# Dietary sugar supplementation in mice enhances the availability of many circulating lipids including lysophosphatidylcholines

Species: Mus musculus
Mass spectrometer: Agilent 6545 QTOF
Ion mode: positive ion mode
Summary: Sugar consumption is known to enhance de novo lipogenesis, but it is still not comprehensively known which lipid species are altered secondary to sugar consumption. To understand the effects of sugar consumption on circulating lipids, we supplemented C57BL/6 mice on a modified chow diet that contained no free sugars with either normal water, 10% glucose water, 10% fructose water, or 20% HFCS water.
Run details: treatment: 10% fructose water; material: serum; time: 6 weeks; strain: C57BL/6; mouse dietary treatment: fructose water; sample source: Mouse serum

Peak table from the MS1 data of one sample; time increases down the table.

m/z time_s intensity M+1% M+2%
798.1 1061 1.2e3 - -
1594.7 1061 3.9e2 - -
1235.9 1061 3.5e2 - -
1214.9 1061 3.3e2 - -
1594.2 1061 1.6e3 99 -
1006.5 1061 7.1e2 64 -
944.6 1061 6.8e2 - -
830.6 1061 5.9e2 - -
1214.4 1061 5.4e2 - -
848.6 1061 4.8e2 - -
1244.4 1061 4.5e2 - -
908.6 1061 4.3e2 - -
1598.2 1061 2.9e2 - -
1572.2 1062 1.8e3 81 -
1202.4 1062 1.3e3 - -
1201.4 1062 1.0e3 - -
984.5 1062 1.0e3 55 -
1244.9 1062 3.2e2 - -
866.5 1062 1.6e3 - -
1201.9 1062 1.6e3 42 -
1236.4 1062 4.0e2 - -
870.6 1062 3.7e2 - -
818.6 1062 1.2e3 56 -
945.6 1062 4.0e2 - -
907.6 1063 4.1e2 - -
869.6 1063 3.6e2 - -
867.5 1063 1.0e3 - -
820.6 1063 7.8e2 - -
848.6 1064 5.8e2 - -
909.5 1064 3.4e2 - -
895.6 1064 5.0e2 - -
484.4 1064 4.5e2 - -
840.6 1064 3.5e2 - -
538.5 1065 1.2e3 46 -
520.5 1065 8.0e2 42 -
639.6 1066 4.3e2 - -
774.6 1066 4.6e2 - -
1028.5 1066 3.4e2 - -
625.6 1067 7.2e2 - -
576.5 1067 2.9e2 - -
780.6 1067 3.6e2 - -
855.7 1068 4.1e2 - -
794.6 1069 3.3e2 - -
776.6 1069 6.4e2 - -
752.6 1070 7.4e2 61 -
806.6 1070 4.8e2 - -
660.5 1070 4.4e2 - -
704.5 1071 3.9e2 - -
775.6 1071 3.0e2 - -
643.3 1072 8.3e2 42 -
627.3 1072 8.1e2 - -
335.2 1072 5.4e2 - -
744.5 1072 4.7e2 - -
820.6 1072 5.7e2 - -
159.0 1072 4.6e2 - -
1271.5 1072 3.1e2 - -
242.9 1073 6.8e2 - -
748.5 1073 6.3e2 58 -
429.4 1073 4.7e2 - -
673.6 1073 1.9e3 48 -
687.6 1074 6.3e2 54 -
608.5 1074 9.9e2 - -
264.9 1074 4.1e2 - -
744.6 1075 1.7e3 - -
586.5 1075 9.8e2 44 -
440.4 1075 3.8e2 - -
761.6 1076 1.4e3 - -
766.5 1076 1.0e3 - -
446.4 1076 6.8e2 - -
820.6 1076 1.2e3 - -
609.5 1076 4.2e2 - -
775.6 1077 7.2e2 - -
858.6 1077 5.4e2 59 -
767.5 1077 5.6e2 - -
920.6 1078 6.0e2 - -
796.6 1078 4.1e2 - -
842.6 1078 3.9e2 - -
774.6 1079 1.4e3 - -
902.6 1079 1.2e3 54 -
796.6 1079 4.8e2 - -
507.4 1079 4.2e2 - -
919.6 1080 1.0e3 - -
822.6 1080 5.3e2 - -
765.6 1080 1.3e3 - -
838.6 1081 5.4e2 - -
851.6 1081 3.9e2 - -
360.4 1082 1.3e3 28 -
664.5 1082 4.6e2 - -
663.5 1083 1.0e3 63 -
567.4 1083 5.8e2 - -
752.6 1083 4.9e2 - -
790.6 1083 5.5e2 60 -
888.5 1083 4.0e2 - -
679.5 1083 3.7e2 - -
752.6 1083 3.5e2 - -
820.5 1084 1.6e3 45 -
563.5 1084 1.5e3 51 -
585.4 1084 7.7e2 57 -
369.4 1084 7.7e2 - -
744.6 1084 4.8e2 - -
658.5 1084 4.6e2 - -
1470.9 1084 1.4e3 72 -
824.6 1084 9.5e2 57 -
863.7 1084 9.0e2 - -
846.6 1084 3.2e2 - -
1492.9 1085 1.6e3 78 -
794.6 1085 6.3e2 72 -
607.5 1085 4.8e2 59 -
529.5 1086 6.2e2 - -
720.6 1086 5.6e2 - -
500.4 1086 4.2e2 - -
428.4 1086 3.8e2 - -
768.9 1086 8.5e2 54 -
769.4 1086 7.6e2 - -
696.5 1086 4.5e2 - -
761.6 1087 4.1e2 - -
788.6 1088 5.2e2 - -
1109.7 1089 6.4e2 77 -
747.6 1090 7.9e2 - -
528.4 1090 5.5e2 - -
284.3 1092 3.6e2 - -
806.6 1092 3.0e2 - -
746.6 1092 1.7e3 - -
764.6 1093 5.6e2 - -
562.5 1093 3.9e2 - -
770.6 1093 3.5e2 - -
788.6 1093 4.7e2 - -
450.4 1093 4.1e2 - -
484.4 1093 3.8e2 - -
768.6 1094 4.8e2 - -
865.7 1094 4.0e2 68 -
907.5 1094 4.0e2 - -
429.4 1094 3.9e2 - -
529.5 1094 3.5e2 - -
585.4 1095 4.1e2 - -
879.7 1095 3.1e2 - -
822.5 1095 1.5e3 50 -
890.5 1095 3.4e2 - -
809.6 1097 3.3e2 - -
571.4 1097 3.1e2 - -
800.6 1098 1.5e3 48 -
796.6 1098 1.0e3 - -
639.5 1098 9.8e2 - -
264.9 1098 3.8e2 - -
634.5 1098 4.5e2 - -
838.6 1099 7.0e2 - -
702.5 1099 5.2e2 - -
822.6 1099 3.9e2 - -
636.6 1099 3.1e2 - -
818.6 1099 2.8e2 - -
716.4 1100 5.0e2 - -
528.4 1100 3.9e2 - -
1096.0 1101 2.8e2 - -
575.5 1101 4.7e2 - -
595.6 1101 3.8e2 - -
839.6 1102 5.7e2 45 -
581.6 1102 4.2e2 - -
785.6 1102 4.0e2 - -
796.5 1103 1.3e3 35 -
413.4 1103 4.8e2 - -
864.5 1103 4.6e2 - -
797.6 1103 8.5e2 - -
853.7 1103 4.1e2 - -
759.6 1103 3.8e2 - -
785.6 1104 4.6e2 - -
788.6 1104 8.2e2 - -
881.5 1104 3.3e2 - -
801.6 1104 3.1e2 - -
762.6 1107 1.6e3 55 -
704.5 1107 3.2e2 - -
159.0 1108 3.5e2 - -
748.5 1108 3.3e2 - -
663.5 1109 4.6e2 - -
227.0 1109 4.5e2 - -
220.9 1110 5.7e2 - -
794.6 1110 3.3e2 - -
778.6 1112 7.1e2 - -
772.6 1112 5.9e2 49 -
841.7 1112 3.0e2 - -
775.9 1113 9.3e2 44 -
1506.9 1113 1.8e3 73 -
776.6 1113 1.7e3 47 -
878.6 1113 1.2e3 61 -
776.4 1113 8.5e2 - -
569.5 1113 7.8e2 50 -
761.6 1113 5.5e2 - -
601.5 1113 3.3e2 - -
908.6 1113 3.3e2 - -
936.6 1113 3.2e2 - -
811.1 1113 3.0e2 - -
1484.9 1114 1.6e3 84 -
895.6 1114 9.5e2 60 -
1170.7 1114 3.9e2 - -
639.7 1114 3.1e2 - -
833.7 1114 1.4e3 70 -
728.6 1114 1.1e3 45 -
780.6 1114 9.9e2 57 -
798.5 1114 7.1e2 - -
826.6 1114 7.0e2 48 -
802.6 1114 3.6e2 - -
